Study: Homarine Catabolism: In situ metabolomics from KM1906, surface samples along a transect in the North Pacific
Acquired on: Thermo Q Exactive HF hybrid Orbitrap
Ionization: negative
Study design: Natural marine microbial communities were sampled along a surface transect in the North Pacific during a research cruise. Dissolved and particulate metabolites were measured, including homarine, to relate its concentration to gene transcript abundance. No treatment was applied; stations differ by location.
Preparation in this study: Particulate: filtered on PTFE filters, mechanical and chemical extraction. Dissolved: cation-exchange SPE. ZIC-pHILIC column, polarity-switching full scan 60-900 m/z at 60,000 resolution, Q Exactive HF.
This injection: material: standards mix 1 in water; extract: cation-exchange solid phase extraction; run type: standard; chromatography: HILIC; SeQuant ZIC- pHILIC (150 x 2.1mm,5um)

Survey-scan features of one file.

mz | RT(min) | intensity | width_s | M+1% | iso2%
166.995 | 12.42 | 1.6e5 | 17 | - | -
285.244 | 12.44 | 8.4e4 | 25 | - | -
168.963 | 12.44 | 7.2e4 | 34 | - | -
374.924 | 12.44 | 5.4e4 | 7 | - | -
147.018 | 12.45 | 8.9e4 | 13 | - | -
339.200 | 12.45 | 8.9e4 | 13 | - | -
83.024 | 12.47 | 2.8e5 | 5 | - | -
133.051 | 12.47 | 6.9e4 | 14 | - | -
174.961 | 12.47 | 6.0e4 | 11 | - | -
161.008 | 12.48 | 7.9e4 | 11 | - | -
298.914 | 12.48 | 7.1e4 | 8 | - | -
94.991 | 12.50 | 1.6e5 | 15 | - | -
186.158 | 12.50 | 6.5e4 | 23 | - | -
164.035 | 12.50 | 6.5e4 | 11 | - | -
235.121 | 12.50 | 6.2e4 | 11 | - | -
111.936 | 12.53 | 1.9e5 | 86 | - | -
158.016 | 12.53 | 5.9e4 | 9 | - | -
127.896 | 12.53 | 5.5e4 | 7 | - | -
188.939 | 12.54 | 1.4e5 | 26 | - | -
212.958 | 12.54 | 9.6e4 | 26 | - | -
199.097 | 12.54 | 7.5e4 | 19 | - | -
231.124 | 12.54 | 7.3e4 | 21 | - | -
88.047 | 12.56 | 7.7e4 | 6 | - | -
192.911 | 12.56 | 6.5e4 | 17 | - | -
184.937 | 12.58 | 4.3e5 | 46 | - | -
228.871 | 12.58 | 8.7e4 | 36 | - | -
82.040 | 12.58 | 8.3e4 | 11 | - | -
392.865 | 12.58 | 8.1e4 | 52 | - | -
201.076 | 12.58 | 6.5e4 | 16 | - | -
227.129 | 12.58 | 5.7e4 | 10 | - | -
113.023 | 12.58 | 5.6e4 | 22 | - | -
121.051 | 12.59 | 7.9e4 | 8 | - | -
200.986 | 12.61 | 2.8e5 | 24 | - | -
292.891 | 12.61 | 9.8e4 | 26 | - | -
94.029 | 12.61 | 5.6e4 | 12 | - | -
81.045 | 12.61 | 5.5e4 | 8 | - | -
345.868 | 12.61 | 5.4e4 | 12 | - | -
226.875 | 12.62 | 1.6e5 | 21 | - | -
394.860 | 12.62 | 7.5e4 | 27 | - | -
293.176 | 12.62 | 6.6e4 | 42 | - | -
